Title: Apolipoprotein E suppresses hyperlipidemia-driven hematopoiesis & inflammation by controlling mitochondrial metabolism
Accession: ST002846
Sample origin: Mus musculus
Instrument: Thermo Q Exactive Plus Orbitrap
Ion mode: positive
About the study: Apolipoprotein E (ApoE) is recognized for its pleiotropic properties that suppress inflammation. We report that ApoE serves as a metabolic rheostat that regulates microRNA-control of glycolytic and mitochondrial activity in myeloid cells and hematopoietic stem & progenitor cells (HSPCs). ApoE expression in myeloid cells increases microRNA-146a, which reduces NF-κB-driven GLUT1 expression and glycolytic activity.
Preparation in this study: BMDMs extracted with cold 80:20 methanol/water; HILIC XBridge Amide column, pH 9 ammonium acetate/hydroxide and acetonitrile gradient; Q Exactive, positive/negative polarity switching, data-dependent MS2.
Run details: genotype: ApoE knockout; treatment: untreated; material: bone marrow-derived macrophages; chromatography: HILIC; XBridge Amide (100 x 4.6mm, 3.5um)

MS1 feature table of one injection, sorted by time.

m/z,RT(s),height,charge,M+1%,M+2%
760.5761,191,5.5e5,-,-,-
299.1831,191,5.2e5,-,-,-
230.1751,191,4.6e5,-,-,-
505.3136,191,4.5e5,-,-,-
171.1380,191,4.3e5,-,-,-
255.1592,191,3.5e5,-,-,-
561.3973,191,3.5e5,-,-,-
267.1955,191,3.5e5,-,-,-
367.2112,191,3.0e5,-,-,-
350.2901,191,3.0e5,-,-,-
320.2430,191,3.0e5,-,-,-
781.5051,191,2.7e5,-,-,-
195.1380,191,2.6e5,-,-,-
284.1493,191,2.5e5,-,-,-
269.1749,191,2.5e5,-,-,-
343.2096,191,2.2e5,-,-,-
343.1878,193,1.1e6,-,-,-
283.1670,193,1.1e6,-,-,-
405.2217,193,1.1e6,-,-,-
669.4180,193,1.1e6,1,28,-
305.2686,193,1.1e6,-,-,-
586.4521,193,1.0e6,-,-,-
665.4229,193,9.9e5,1,28,-
267.1229,193,9.7e5,-,-,-
790.3776,193,9.4e5,-,-,-
732.5454,193,9.3e5,-,-,-
241.1435,193,8.8e5,-,-,-
484.3846,193,8.4e5,-,-,-
746.5612,193,8.1e5,-,-,-
607.3817,193,7.8e5,-,-,-
373.2199,193,7.4e5,-,-,-
630.4777,193,7.4e5,-,-,-
277.2011,193,7.1e5,-,-,-
723.4641,193,7.1e5,-,-,-
292.2485,193,6.8e5,-,-,-
528.4106,193,6.5e5,-,-,-
709.4485,193,6.3e5,-,-,-
309.1463,193,6.2e5,-,-,-
280.2120,193,5.5e5,-,-,-
345.1308,193,5.4e5,-,-,-
